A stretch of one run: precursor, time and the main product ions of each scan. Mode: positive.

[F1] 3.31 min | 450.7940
strong (>30%): 193.0475 449.2717
medium (5-30%): 133.0852 177.1122 177.1374 221.1336 277.2046 356.1710 439.7537 440.2809

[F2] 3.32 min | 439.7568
strong (>30%): 89.0566 103.0370 133.0823 136.0925 217.0960 235.1202 237.0772 265.1588 266.1765 395.2443

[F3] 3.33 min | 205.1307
strong (>30%): 205.1274
medium (5-30%): 178.1143 188.1284
weak (<5%): 170.1146 174.1130 179.1223 187.1057

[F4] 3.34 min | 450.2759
strong (>30%): 89.0580 133.0843 177.1097 193.0468
medium (5-30%): 178.1124 194.0504 237.0766 238.0752 397.2419 431.1902

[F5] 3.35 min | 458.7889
strong (>30%): 89.0570 133.0858 177.1087 221.1406
medium (5-30%): 239.1531 243.1488 265.1608 428.2657 450.2708 457.2229

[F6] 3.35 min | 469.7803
strong (>30%): 133.0845 177.1126 461.2630 469.7758
medium (5-30%): 89.0582 134.0875 144.0712 188.1041 265.1626 459.2850

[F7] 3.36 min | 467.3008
strong (>30%): 133.0831 353.2206 458.7888 461.2699 465.2580
medium (5-30%): 117.0881 177.1121 221.1318 232.1416 451.2669

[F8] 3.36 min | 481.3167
strong (>30%): 385.9582 479.2458
medium (5-30%): 104.0502 228.1251 237.0847 300.9942 401.1598 416.1090 447.0247 478.2858

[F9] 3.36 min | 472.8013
strong (>30%): 89.0601 131.0689 133.0837 221.1312 235.1222 263.1830 461.7589 470.7370
medium (5-30%): 166.0874 243.1491

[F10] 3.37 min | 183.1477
strong (>30%): 141.9577 156.1379 159.9664 183.1451
medium (5-30%): 93.0669 125.0753 147.1171 149.0478 161.0984 165.0530

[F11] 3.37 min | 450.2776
strong (>30%): 89.0682 103.0372 133.0901 175.0918 177.1107 221.1379 237.1381 239.1492 434.2247 450.2766

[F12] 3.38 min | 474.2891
strong (>30%): 89.0573 133.0840 177.1100 221.1369 243.1509
medium (5-30%): 131.0686 134.0838 178.1129 193.0437 459.2820

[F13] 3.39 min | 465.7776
strong (>30%): 133.0859 166.0863 463.2525
medium (5-30%): 103.0353 168.0623 196.0948 247.1144 364.1748 400.2676 464.2508

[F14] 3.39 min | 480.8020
strong (>30%): 89.0575 133.0833 177.1118 221.1389 472.2865
medium (5-30%): 199.1266 232.1322 243.1533 283.1814 309.1884

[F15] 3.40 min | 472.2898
strong (>30%): 89.0571 133.0840 177.1102
medium (5-30%): 87.0425 103.0367 117.0906 178.1135 193.0460 199.1237 205.1386

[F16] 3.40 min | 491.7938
strong (>30%): 193.0476 237.0748 475.2168
medium (5-30%): 89.0575 133.0854 177.1106 476.2263 483.2756 483.7769 491.7906

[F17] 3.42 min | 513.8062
strong (>30%): 89.0576 133.0848 144.0760 177.1115 221.1377 254.1356 502.8342 505.2917 505.7947 513.8005

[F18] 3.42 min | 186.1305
strong (>30%): 99.0619 130.0865 163.1120 163.9386 168.0947
medium (5-30%): 164.1520

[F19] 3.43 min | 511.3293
strong (>30%): 133.0850 177.1078 221.1350 502.8165 511.3242
medium (5-30%): 89.0571 232.1278 494.2957 503.3148 505.2993

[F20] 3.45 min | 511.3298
strong (>30%): 103.0383 175.0959 185.1276 217.1065 311.0757 375.2055 495.2947 502.8060 505.3034 509.2888

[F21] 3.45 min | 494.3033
strong (>30%): 89.0573 133.0833 134.0872 177.1091 193.0708 257.0362 291.1220 410.1403 491.2650 494.3020

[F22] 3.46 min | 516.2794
strong (>30%): 89.0583 133.0847 177.1124 221.1361
medium (5-30%): 90.0616 102.0657 175.0966 178.1037 283.1720 333.0619

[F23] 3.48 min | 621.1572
strong (>30%): 311.0793
medium (5-30%): 94.0382 103.0379 156.0095 312.0814 410.1858 413.9746 415.9626 539.9973 602.5366

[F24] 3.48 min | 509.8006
strong (>30%): 89.1038 128.0480 133.0863 263.1225 295.1706 449.2679 492.2870 504.9966 507.2769 508.2874

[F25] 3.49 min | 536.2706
strong (>30%): 89.0578 133.0845 177.1128 193.0515 221.1336 333.0596 519.2366 520.2411
medium (5-30%): 228.1247 527.2965

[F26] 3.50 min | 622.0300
strong (>30%): 622.0292
medium (5-30%): 87.0391 228.1172 245.9370 331.9563 455.9835 458.7939 494.0031 539.9990 558.0474

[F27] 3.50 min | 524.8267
strong (>30%): 80.0522 103.0391 133.0847 191.0945
medium (5-30%): 164.9160 177.1054 221.1531 232.0882 281.1118 504.2535

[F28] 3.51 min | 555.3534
strong (>30%): 89.0576 90.0604 133.0846 133.1100 177.1138 221.1346 546.8326 547.3411 549.3185 555.3489

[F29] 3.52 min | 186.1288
strong (>30%): 163.1136 186.1301
medium (5-30%): 79.0100 93.0371 117.0759 128.9457 145.1025 146.1129 163.9732 164.1568

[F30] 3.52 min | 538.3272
strong (>30%): 89.0602 90.0580 133.0827 177.1135 221.1344 228.1022 363.9227 459.3226 514.1672 519.2438

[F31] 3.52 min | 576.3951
strong (>30%): 89.0573 124.0816 133.0843 193.0452 559.3703 566.4468 568.8548 569.8513 576.3922
medium (5-30%): 219.1184

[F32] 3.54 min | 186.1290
strong (>30%): 163.1141 186.1266
medium (5-30%): 97.0405 107.0832 127.0889 139.1104 145.1100 145.9270 164.1139 181.1226

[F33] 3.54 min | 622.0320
strong (>30%): 620.4227 622.0275
medium (5-30%): 179.1062 267.9375 274.9301 282.9539 306.9361 349.9611 433.9916 540.0242

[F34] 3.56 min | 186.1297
strong (>30%): 145.1036 163.1104 164.1168 181.1232 181.9549
medium (5-30%): 114.9673 121.0982 127.9857 143.0883 168.9744

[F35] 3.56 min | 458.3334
strong (>30%): 441.3018 442.3026 458.3314
medium (5-30%): 103.0777 199.1208 319.0857 382.1952 439.2639 456.3083 456.7847

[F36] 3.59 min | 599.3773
strong (>30%): 89.0586 131.0673 155.0980 177.1073 590.8595 593.3427 599.3835
medium (5-30%): 147.0696 178.1133 591.8732

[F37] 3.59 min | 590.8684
strong (>30%): 87.0459 91.0632 133.0863 175.0956 177.1108 309.1923 325.2146 353.2191 512.2546 573.3710

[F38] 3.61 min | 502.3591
strong (>30%): 89.0601 133.0871 191.1248 485.3413 500.3379 502.3570
medium (5-30%): 205.1412 263.1861 321.2227 486.3348

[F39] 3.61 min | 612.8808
strong (>30%): 133.0834
medium (5-30%): 89.0606 177.1160 190.0990 221.1347 243.1505 265.1609 283.1029 309.1898 383.0584

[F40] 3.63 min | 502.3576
strong (>30%): 485.3268 502.3560
medium (5-30%): 89.0568 103.0729 119.1028 161.1156 219.1562 250.1755 500.2440 500.3366

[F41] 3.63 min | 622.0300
strong (>30%): 622.0273
medium (5-30%): 133.0836 147.0621 177.1092 195.0564 369.1485 514.0893 540.0062 604.4052 612.8707

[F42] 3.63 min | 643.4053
strong (>30%): 89.0583 133.0859 634.9010 643.4105
medium (5-30%): 177.1120 210.1099 221.1415 635.4197 635.8977 641.3254

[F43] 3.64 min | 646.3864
strong (>30%): 133.0825 177.1114 250.1667 634.8818 635.3987 643.3976 643.9946
medium (5-30%): 131.0755 637.8921 644.2488

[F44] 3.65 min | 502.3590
strong (>30%): 89.0616 147.1000 485.3307 502.3569
medium (5-30%): 87.0416 133.0815 161.1245 205.1421 301.1365 500.2520

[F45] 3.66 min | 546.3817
strong (>30%): 147.0975 529.3499 544.3775 546.3805
medium (5-30%): 115.0717 231.0584 323.7240 452.7962 472.2524 530.3548

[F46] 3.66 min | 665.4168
strong (>30%): 89.0578 133.0826 177.1122 193.0451 622.0323 651.3091 656.9179 657.3998 665.4210
medium (5-30%): 249.1678

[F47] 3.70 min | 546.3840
strong (>30%): 103.0712 133.0840 529.3605 546.3834
medium (5-30%): 101.0610 191.1424 249.1667 290.0934 530.3568 539.3416

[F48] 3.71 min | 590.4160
strong (>30%): 395.2608 573.3757 590.4089
medium (5-30%): 133.0831 205.1801 228.1147 253.0669 263.1482 263.1823 587.3374

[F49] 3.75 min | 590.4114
strong (>30%): 590.4095
medium (5-30%): 87.0413 103.0724 151.0973 191.1266 219.1649 362.2373 573.3900 574.3816 588.3844

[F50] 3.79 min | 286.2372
strong (>30%): 286.2374
medium (5-30%): 109.0982 117.9932 183.1757 229.0547 233.0769 239.1677 247.1049 251.1663 265.1136

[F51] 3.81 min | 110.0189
strong (>30%): 99.0092 110.0158

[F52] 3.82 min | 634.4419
strong (>30%): 634.4366
medium (5-30%): 161.0770 185.0049 283.1847 287.1617 303.1982 363.2253 396.2696 449.1264 579.3296

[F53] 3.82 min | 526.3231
strong (>30%): 103.0381 133.0796 151.0925 155.0954 161.1109 177.1070 178.1105 230.1459 328.1223 335.2171

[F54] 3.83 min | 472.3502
strong (>30%): 203.1276 206.1477 219.1588 277.2015 425.1873 425.2786 450.0137 455.3197 456.3219
medium (5-30%): 195.1246

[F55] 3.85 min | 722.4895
strong (>30%): 89.0531 154.0723 191.1215 195.0633 245.0745 312.1319 392.9824 706.4772 714.8994 719.6136

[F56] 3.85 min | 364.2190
strong (>30%): 89.0559 227.1767 237.1619 240.1536 262.1128 293.1317 304.1541 306.1208 319.1927 345.1681

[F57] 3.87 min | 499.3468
strong (>30%): 155.0964 161.1198 171.0986 177.1102 191.1171 199.1371 224.0332 330.1422 441.3098 499.3411

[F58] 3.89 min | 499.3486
strong (>30%): 89.0594 193.0470 237.0743
medium (5-30%): 144.9366 177.1138 238.0766 316.1943 450.0764 450.7486 484.2928

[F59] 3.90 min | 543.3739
strong (>30%): 89.0576 101.0610 147.1005 178.1149 182.0562 249.1671 498.4901 507.4990 540.9634 543.3817

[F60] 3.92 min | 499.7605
strong (>30%): 110.0309 115.0770 117.0881 147.0973 177.1120 193.0459 237.0721 283.1745 441.0465 497.2751

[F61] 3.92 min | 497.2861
strong (>30%): 89.0595 89.1040 98.0610 115.0742 185.1298 193.0474 249.1691 281.1864 291.1492 479.2638

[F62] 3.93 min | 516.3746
strong (>30%): 103.0737 177.1091 188.1003 193.0464 194.0484 195.0517 205.1432 219.0652 237.0761 516.3746

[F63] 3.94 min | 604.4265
strong (>30%): 587.4082 604.4351
medium (5-30%): 89.0608 133.0617 133.0834 166.0941 295.6880 351.2309 502.2360 588.4064

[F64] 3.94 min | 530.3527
strong (>30%): 101.0605 124.0882 147.1004 177.1110 203.1388 237.0738 308.1882 367.2184 513.3251 525.2919

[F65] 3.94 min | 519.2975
strong (>30%): 186.1271 193.0539 237.0696 337.2541 391.2018 398.2727 462.2792
medium (5-30%): 510.7820 511.2872 517.2434

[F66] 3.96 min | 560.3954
strong (>30%): 87.0428 133.0831 139.0577 147.0999 177.1097 191.1233 233.0717 511.2829 543.3747 560.3987

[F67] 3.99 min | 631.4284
strong (>30%): 124.0790 133.0820 235.1528 247.1835 249.1814 496.2429 500.1210 583.7410 587.4071 610.5795

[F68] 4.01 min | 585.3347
strong (>30%): 133.0815 193.0512 237.0745 565.2929
medium (5-30%): 87.0380 149.0254 195.0795 281.1095 374.1864 521.2968

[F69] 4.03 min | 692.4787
strong (>30%): 692.4764
medium (5-30%): 89.0576 133.0871 147.0989 177.1075 191.1250 221.1335 295.6907 675.4618 676.4465

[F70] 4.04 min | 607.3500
strong (>30%): 193.0489 212.1388 228.1188 237.0702 238.1752 253.1050 281.0959 351.1980 599.3279 605.8442

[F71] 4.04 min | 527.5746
strong (>30%): 89.0588 133.0846 177.1085 221.1382
medium (5-30%): 113.0599 124.0810 199.1272 203.1300 265.1655 401.1595

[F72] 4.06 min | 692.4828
strong (>30%): 177.1151 690.4668 692.4802
medium (5-30%): 88.0474 103.0756 134.0880 278.1821 418.1729 481.9340 633.0393

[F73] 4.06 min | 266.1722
strong (>30%): 266.1702
medium (5-30%): 116.0482 171.1171 260.1201

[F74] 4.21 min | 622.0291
strong (>30%): 622.0319
medium (5-30%): 89.0612 133.0808 147.1121 203.0678 270.0899 287.9553 289.9440 467.1771 586.1107

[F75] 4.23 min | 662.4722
strong (>30%): 133.0866 147.1005 645.4279 662.4730
medium (5-30%): 101.0571 104.0767 288.1937 308.2130 455.0827 646.4622

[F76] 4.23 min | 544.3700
strong (>30%): 117.0890 133.0854 155.0996 177.1120 309.1873 544.3670
medium (5-30%): 100.0396 199.1236 221.1397 298.1761

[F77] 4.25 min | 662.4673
strong (>30%): 101.0572 133.0846 177.1089 277.2115 401.2096 552.0705 602.6810 645.4448 660.4464 662.4736

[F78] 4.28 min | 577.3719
strong (>30%): 87.0415 299.1655 359.2200
medium (5-30%): 124.0813 133.0858 177.1071 193.0528 340.1891 360.2175 575.3290

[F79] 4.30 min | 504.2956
strong (>30%): 228.1204
medium (5-30%): 193.0499 204.0105 230.1212 281.1105 284.1273 348.9890 372.1923 446.2472 502.2812

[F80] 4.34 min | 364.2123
strong (>30%): 284.1703 313.1846 316.2002
medium (5-30%): 203.1803 255.1698 273.1862 285.2763 291.1608 331.1816 334.2110

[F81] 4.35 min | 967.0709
strong (>30%): 922.0148
medium (5-30%): 192.9827 220.1090 677.9725 789.9792 816.0231 869.8501 913.6609 923.0064 929.7741

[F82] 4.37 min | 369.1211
strong (>30%): 259.1173 305.0694 323.0809
medium (5-30%): 151.1085 187.0744 243.0835 261.1212 280.1544 324.0844 333.2054

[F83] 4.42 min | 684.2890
strong (>30%): 133.0836 385.0913 387.0996 681.4244 684.2803
medium (5-30%): 212.0576 256.1086 355.1803 682.4363 682.6215

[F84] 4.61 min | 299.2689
strong (>30%): 226.2134 257.2479 270.2355 299.2664
medium (5-30%): 109.1005 175.1507 179.1042 199.1409 227.2137 281.1173

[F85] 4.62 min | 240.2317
strong (>30%): 89.0593 123.1160 151.0223 183.9844 201.0749 223.1171 223.1675

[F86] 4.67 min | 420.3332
strong (>30%): 420.3300
medium (5-30%): 146.0874 225.1557 252.1373 295.1956 359.1316 360.2193 394.7116 401.3236 404.2399

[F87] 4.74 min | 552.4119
strong (>30%): 552.4061
medium (5-30%): 190.1035 338.2159 359.2162
weak (<5%): 228.1253 254.2135 268.2180 317.2054 384.2166 471.2141

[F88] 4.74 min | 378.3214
strong (>30%): 286.2710 378.3197
medium (5-30%): 198.2218 210.1319 272.2507 283.1178 370.2439 376.3416
weak (<5%): 247.1333 281.1842

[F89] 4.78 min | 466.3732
strong (>30%): 466.3736
medium (5-30%): 330.3023 331.3007
weak (<5%): 144.0701 213.1837 253.1649 271.2459 298.1864 425.1824 464.3934

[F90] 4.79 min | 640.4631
strong (>30%): 301.2185 319.2275 320.2312 640.4603
medium (5-30%): 246.1590 255.2124 273.2188 302.2258 323.1859 625.4407

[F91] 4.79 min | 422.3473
strong (>30%): 420.3254 422.3477
medium (5-30%): 103.0843 131.0851 159.1069 177.1138 243.1177 330.2893 358.6792 398.7121

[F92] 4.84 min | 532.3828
strong (>30%): 364.1927 444.3269 532.3765
medium (5-30%): 155.0696 228.1188 243.1179 363.1842 365.1932 400.3070 443.3152

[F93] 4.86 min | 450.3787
strong (>30%): 450.3762
medium (5-30%): 105.0686 206.0575 256.2643 257.2676 295.2403 301.2841 339.1319 367.1954 388.3387

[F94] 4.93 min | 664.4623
strong (>30%): 496.2733 497.2772 664.4637
medium (5-30%): 133.0846 243.1146 287.1439 288.1481 400.2976 444.3300 488.3544

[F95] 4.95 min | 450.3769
strong (>30%): 212.2341 450.3782
medium (5-30%): 213.2366
weak (<5%): 89.0564 97.1034 139.0836 254.2491 284.1532 344.1983 373.1671

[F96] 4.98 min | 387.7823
strong (>30%): 101.0569 147.1070 161.1140 235.0890 278.1139 318.2663 334.7607 357.2642 362.2894 374.3270

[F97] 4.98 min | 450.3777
strong (>30%): 450.3780
medium (5-30%): 103.1112 125.1289 183.1761 201.1624 212.2381 300.1684 314.3146 407.3251 432.3358

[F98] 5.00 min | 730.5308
strong (>30%): 511.3400 730.5281
medium (5-30%): 117.0895 193.0473 203.1714 241.1893 349.1429 391.2486 404.3441 577.2988

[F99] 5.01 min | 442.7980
strong (>30%): 133.0858 398.1221 442.8000
medium (5-30%): 99.0392 100.0758 110.0727 170.0903 189.0869 379.2040 440.3019

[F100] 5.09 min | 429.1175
strong (>30%): 385.0878 429.1155
medium (5-30%): 96.9195 136.9193 193.0479 218.9822 285.1820 301.0687 305.1166 341.0649

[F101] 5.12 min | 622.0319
strong (>30%): 622.0280
medium (5-30%): 87.0786 174.1182 177.1098 201.1098 231.8964 271.2067 287.9508 328.1886 372.1833

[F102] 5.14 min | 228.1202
strong (>30%): 228.1196
medium (5-30%): 100.9886 111.1166 186.0668 188.8247 209.1861 210.0620 217.0858 226.2229

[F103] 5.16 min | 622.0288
strong (>30%): 622.0291
medium (5-30%): 87.0458 177.1198 219.1842 243.1508 311.1657 477.1464 498.2877 540.0041 562.2955

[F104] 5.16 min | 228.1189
strong (>30%): 228.1154
medium (5-30%): 185.2057 195.1709 196.0917

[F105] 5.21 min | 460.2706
strong (>30%): 119.0836 415.2090 460.2686
medium (5-30%): 120.0900 135.0791 136.0844 147.0625 151.0774 281.1361 416.2151

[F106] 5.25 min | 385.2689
strong (>30%): 185.0903 203.1011
medium (5-30%): 175.1039 186.0940
weak (<5%): 119.0832 121.1045 132.0857 157.0950 204.1048 343.0181

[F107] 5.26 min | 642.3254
strong (>30%): 437.1947 640.4599
medium (5-30%): 131.0000 144.0798 177.1057 235.1487 302.0742 360.7115 374.3218 439.2059

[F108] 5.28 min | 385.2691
strong (>30%): 185.0900
medium (5-30%): 185.1291 238.1408 247.2081 283.1515 305.1251 342.2083 343.1866 347.1530 383.2191

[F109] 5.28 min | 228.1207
strong (>30%): 97.1003 110.1048 136.9501 181.9481 191.0701

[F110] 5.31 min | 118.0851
strong (>30%): 118.0849
medium (5-30%): 118.1161

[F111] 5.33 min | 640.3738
strong (>30%): 560.4128
medium (5-30%): 133.0843 221.1323 301.1659 302.1800 395.2319 437.1899 561.4073 562.4095 640.3727

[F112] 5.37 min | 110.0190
strong (>30%): 98.5104 110.0193

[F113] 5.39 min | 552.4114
strong (>30%): 402.3276
medium (5-30%): 177.1160 358.2892 359.3149 402.1688 403.3231 446.3431 534.3914 549.3560 550.6171

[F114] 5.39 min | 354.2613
strong (>30%): 111.1117 131.0851 159.1150 218.0973 254.1989 273.2155 289.2124 317.2625 331.2978 354.2577

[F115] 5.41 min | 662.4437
strong (>30%): 662.4446
medium (5-30%): 133.0818 217.1002 260.1443 261.1294 359.2199 398.7885 430.0816 555.0760 660.4940

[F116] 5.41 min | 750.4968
strong (>30%): 750.4968
medium (5-30%): 177.1067 396.4176 592.3236 641.3546 748.4704 748.5300
weak (<5%): 305.2127 338.1254 357.2079

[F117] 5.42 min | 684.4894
strong (>30%): 149.0204 219.1193 220.1468 225.0781 301.2089 446.3457 447.3540 534.3884 651.2847 684.4875

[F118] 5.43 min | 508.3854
strong (>30%): 226.2150 464.3544 508.3887
medium (5-30%): 129.0898 163.1099 181.1260 189.0410 227.1653 227.2176 228.2274

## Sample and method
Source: Homo sapiens
Mass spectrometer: maXis
Preparation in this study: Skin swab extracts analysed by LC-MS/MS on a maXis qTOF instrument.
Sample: material: skin swab extract
Title: skin swabs
